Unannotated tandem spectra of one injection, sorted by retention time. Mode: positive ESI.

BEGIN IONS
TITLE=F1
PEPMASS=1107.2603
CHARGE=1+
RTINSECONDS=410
153.0181 100
451.0862 18
263.0548 12
111.0443 11
469.1502 3
657.1816 3
219.0641 2
413.0866 2
281.0648 2
451.1467 1
299.0779 1
221.0445 1
END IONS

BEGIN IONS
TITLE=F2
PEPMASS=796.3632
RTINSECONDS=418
213.1120 100
111.0442 15
671.1750 13
453.1263 11
129.0546 9
231.1222 6
462.1312 5
681.3030 5
525.1162 4
746.3702 4
214.1153 4
675.3857 3
461.0977 3
796.3599 3
773.2004 3
336.6678 3
573.8003 2
336.7002 2
687.0421 2
393.0657 2
615.2742 2
153.0179 2
169.0863 2
150.1347 1
112.0471 1
114.9195 1
END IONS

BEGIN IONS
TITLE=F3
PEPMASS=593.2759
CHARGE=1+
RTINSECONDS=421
593.2749 100
533.2551 34
153.0178 11
336.6567 5
549.2010 4
239.8884 3
154.8379 3
348.1480 3
297.2508 3
61.0225 2
END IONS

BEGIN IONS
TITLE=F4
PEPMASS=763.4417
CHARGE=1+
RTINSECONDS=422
131.0492 100
293.1020 18
149.0595 11
275.0911 6
103.0544 4
746.2509 4
497.2092 4
407.3305 4
696.0302 4
518.6782 3
233.9749 3
605.4429 3
184.0734 3
203.1776 3
112.0874 3
82.9167 3
END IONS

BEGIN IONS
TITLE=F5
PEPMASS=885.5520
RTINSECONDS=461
607.2545 100
547.2336 67
885.5500 58
606.2472 16
857.5558 10
579.2608 8
593.2725 2
575.2293 2
546.2219 1
591.2597 1
825.5336 1
END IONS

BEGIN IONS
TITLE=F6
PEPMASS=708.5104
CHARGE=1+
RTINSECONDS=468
551.3284 100
607.3911 88
495.2655 87
663.4528 56
439.2033 10
607.4949 2
383.1398 2
57.0704 2
670.5137 2
END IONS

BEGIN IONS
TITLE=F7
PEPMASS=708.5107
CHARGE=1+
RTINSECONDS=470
495.2658 100
551.3283 99
607.3907 94
663.4528 65
439.2034 12
57.0707 1
607.4938 1
383.1395 1
298.8891 1
249.1062 1
109.1009 1
451.6990 1
82.9183 1
141.9176 1
END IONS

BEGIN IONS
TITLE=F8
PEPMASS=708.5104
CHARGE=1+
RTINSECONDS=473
551.3284 100
495.2658 94
607.3907 89
663.4531 61
439.2031 13
57.0706 2
383.1381 1
171.2055 1
316.1568 1
607.4937 1
493.5241 1
683.5669 1
END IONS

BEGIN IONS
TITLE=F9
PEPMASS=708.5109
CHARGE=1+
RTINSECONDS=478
551.3284 100
495.2657 85
607.3907 82
663.4528 55
439.2024 12
57.0706 3
383.1407 2
95.0857 2
670.4933 1
135.1165 1
625.6362 1
269.9821 1
121.1013 1
81.0704 1
291.2229 1
END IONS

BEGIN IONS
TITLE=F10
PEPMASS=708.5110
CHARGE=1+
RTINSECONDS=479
551.3286 100
495.2657 100
607.3909 93
663.4534 60
439.2027 11
57.0708 3
609.3933 2
325.2893 2
383.1381 1
646.0087 1
282.2287 1
469.0335 1
239.7310 1
81.0707 1
82.9320 1
89.9391 1
60.0455 1
END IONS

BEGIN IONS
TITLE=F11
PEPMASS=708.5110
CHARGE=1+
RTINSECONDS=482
551.3282 100
495.2658 83
607.3909 82
663.4537 60
439.2025 14
57.0706 3
95.0858 2
383.1396 2
81.0706 2
109.1018 1
82.9243 1
678.7591 1
59.9817 1
237.0281 1
END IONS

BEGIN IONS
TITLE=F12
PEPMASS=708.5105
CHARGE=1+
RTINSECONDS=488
551.3281 100
607.3904 91
495.2660 88
663.4531 62
439.2042 12
57.0706 3
663.5667 2
690.6436 2
670.4610 2
60.0451 1
135.1165 1
59.0499 1
254.7654 1
74.9030 1
95.0860 1
END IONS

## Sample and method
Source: Mimosa
MS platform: Orbitrap Fusion
Setting: botanical garden, adult live plants
Project: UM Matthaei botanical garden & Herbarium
